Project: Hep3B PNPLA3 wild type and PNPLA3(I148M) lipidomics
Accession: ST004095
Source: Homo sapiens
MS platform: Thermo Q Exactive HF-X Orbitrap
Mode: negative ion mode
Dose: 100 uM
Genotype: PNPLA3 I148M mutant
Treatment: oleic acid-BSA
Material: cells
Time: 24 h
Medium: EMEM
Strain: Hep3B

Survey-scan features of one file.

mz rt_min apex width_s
674.485 15.18 6.5e4 32
238.931 15.18 6.5e4 12
311.223 15.18 6.1e4 15
482.877 15.18 5.8e4 11
576.863 15.18 5.5e4 12
462.323 15.18 5.3e4 13
513.451 15.18 5.1e4 15
468.896 15.18 4.9e4 15
541.483 15.18 4.9e4 11
285.908 15.18 4.9e4 13
402.984 15.18 4.8e4 12
385.939 15.18 4.6e4 13
549.525 15.18 4.4e4 7
729.559 15.18 4.4e4 6
355.322 15.18 4.1e4 10
580.576 15.18 4.1e4 8
249.149 15.18 4.1e4 11
295.228 15.18 4.0e4 31
655.508 15.19 3.5e5 7
226.965 15.19 2.9e5 11
439.415 15.19 2.9e5 11
446.906 15.19 2.5e5 11
395.389 15.19 1.9e5 7
682.529 15.19 1.9e5 8
277.144 15.19 1.7e5 9
452.923 15.19 1.6e5 11
288.936 15.19 1.2e5 9
204.970 15.19 9.0e4 9
727.600 15.19 7.9e4 8
409.311 15.19 6.9e4 12
326.905 15.19 5.4e4 8
328.903 15.19 5.3e4 5
593.588 15.19 5.3e4 12
465.431 15.19 5.0e4 11
268.954 15.19 4.8e4 9
265.148 15.19 4.6e4 12
348.954 15.19 4.5e4 34
550.864 15.19 4.1e4 13
409.405 15.19 4.1e4 9
509.494 15.21 3.5e5 11
232.986 15.21 3.4e5 12
228.905 15.21 2.7e5 36
709.647 15.21 2.6e5 10
304.914 15.21 2.5e5 8
264.934 15.21 2.4e5 10
425.400 15.21 2.2e5 10
581.527 15.21 2.2e5 12
537.525 15.21 1.9e5 11
362.941 15.21 1.8e5 9
397.368 15.21 1.6e5 12
236.105 15.21 1.4e5 13
814.642 15.21 1.4e5 8
846.669 15.21 1.3e5 10
300.974 15.21 1.1e5 8
221.154 15.21 1.1e5 12
372.901 15.21 1.0e5 9
754.575 15.21 9.3e4 10
440.889 15.21 9.2e4 9
332.922 15.21 9.1e4 9
271.228 15.21 8.9e4 12
483.442 15.21 8.8e4 12
733.524 15.21 8.0e4 6
299.259 15.21 7.5e4 12
267.010 15.21 7.3e4 9
281.249 15.21 7.2e4 9
773.642 15.21 6.9e4 10
757.647 15.21 6.9e4 13
1007.897 15.21 6.6e4 13
424.911 15.21 6.2e4 6
462.880 15.21 6.0e4 8
758.650 15.21 5.8e4 11
706.599 15.21 5.8e4 8
685.589 15.21 5.7e4 15
567.536 15.21 5.7e4 12
228.963 15.21 5.6e4 11
315.254 15.21 5.4e4 16
329.233 15.21 5.3e4 15
521.494 15.21 5.3e4 10
797.412 15.21 5.2e4 5
383.353 15.21 5.2e4 14
250.109 15.21 5.1e4 11
369.337 15.21 5.1e4 10
212.881 15.21 4.9e4 13
334.997 15.21 4.7e4 8
474.286 15.21 4.5e4 13
469.426 15.21 4.3e4 5
341.306 15.21 4.2e4 7
481.332 15.22 3.2e5 11
523.509 15.22 2.4e5 11
906.634 15.22 2.4e5 7
311.169 15.22 2.3e5 348
708.547 15.22 1.9e5 6
294.953 15.22 1.8e5 10
743.595 15.22 1.8e5 11
527.467 15.22 1.6e5 16
499.435 15.22 1.5e5 15
514.893 15.22 1.5e5 11
1314.061 15.22 1.3e5 6
551.541 15.22 1.3e5 11
702.586 15.22 1.2e5 12
666.514 15.22 1.2e5 7
203.060 15.22 9.9e4 37
336.942 15.22 9.6e4 7
400.909 15.22 8.5e4 11
611.562 15.22 8.5e4 12
1340.067 15.22 7.6e4 5
508.876 15.22 7.5e4 8
394.892 15.22 7.0e4 8
210.884 15.22 6.4e4 13
306.919 15.22 6.0e4 9
527.338 15.22 5.3e4 13
430.929 15.22 5.3e4 10
398.912 15.22 5.2e4 8
220.146 15.22 4.8e4 12
794.413 15.22 4.7e4 4
566.560 15.22 4.7e4 9
497.458 15.22 4.7e4 12
247.819 15.22 4.6e4 15
795.412 15.22 4.5e4 7
543.500 15.22 4.1e4 9
702.545 15.24 2.0e5 8
520.910 15.24 1.6e5 13
765.569 15.24 1.3e5 8
1084.712 15.24 1.1e5 8
404.929 15.24 8.1e4 10
214.380 15.24 7.7e4 8
849.624 15.24 5.8e4 7
211.097 15.24 5.7e4 29
588.898 15.24 5.3e4 13
243.160 15.24 4.7e4 17
239.129 15.24 4.0e4 24
970.719 15.25 1.3e5 8
826.559 15.25 8.9e4 12
249.034 15.25 7.6e4 7
1310.073 15.25 5.7e4 4
227.092 15.25 5.1e4 55
274.977 15.25 4.6e4 20
457.388 15.25 4.6e4 15
596.563 15.27 1.7e5 6
555.498 15.27 1.1e5 14
864.575 15.27 9.0e4 10
583.530 15.27 8.7e4 14
500.439 15.27 6.4e4 15
777.533 15.27 6.4e4 7
1208.789 15.27 5.1e4 9
890.588 15.28 6.1e4 16
916.655 15.28 4.5e4 8
638.573 15.28 4.2e4 6
1068.687 15.30 1.7e5 7
700.610 15.31 4.7e4 8
329.033 15.33 2.0e5 43
824.663 15.33 1.7e5 6
938.656 15.33 1.2e5 7
768.597 15.33 6.8e4 6
664.550 15.33 4.4e4 5
1032.721 15.34 2.5e5 6
757.622 15.34 4.4e4 17
820.588 15.35 1.4e5 6
869.679 15.35 1.2e5 20
1187.750 15.35 1.2e5 12
873.638 15.35 4.7e4 19
844.598 15.37 6.9e4 20
1466.909 15.39 3.5e5 6
271.016 15.39 2.3e5 22
872.636 15.40 9.1e4 20
737.581 15.40 5.7e4 19
359.071 15.40 4.0e4 24
221.878 15.42 5.7e4 24
846.623 15.43 3.4e5 30
944.704 15.45 8.0e4 8
1255.772 15.45 6.4e4 8
1314.751 15.45 5.3e4 5
812.586 15.45 4.5e4 16
762.601 15.46 1.9e5 29
1246.764 15.46 1.3e5 6
846.564 15.46 1.2e5 7
1058.697 15.46 8.9e4 6
820.608 15.46 7.9e4 10
430.069 15.46 4.7e4 43
914.550 15.46 4.5e4 6
595.326 15.46 4.4e4 16
840.658 15.48 2.1e5 6
1331.818 15.48 7.4e4 7
790.597 15.48 7.0e4 19
1132.772 15.48 6.7e4 6
908.643 15.48 6.4e4 6
1369.857 15.49 3.7e5 7
654.560 15.49 2.7e5 7
808.587 15.49 2.5e5 8
681.579 15.49 2.3e5 8
618.583 15.49 1.6e5 7
219.878 15.49 8.0e4 35
1437.844 15.49 6.7e4 7
742.632 15.49 5.7e4 26
657.562 15.49 5.0e4 7
202.928 15.49 4.6e4 27
678.604 15.51 3.8e5 6
746.591 15.51 2.4e5 4
212.910 15.51 1.6e5 39
848.622 15.51 1.1e5 11
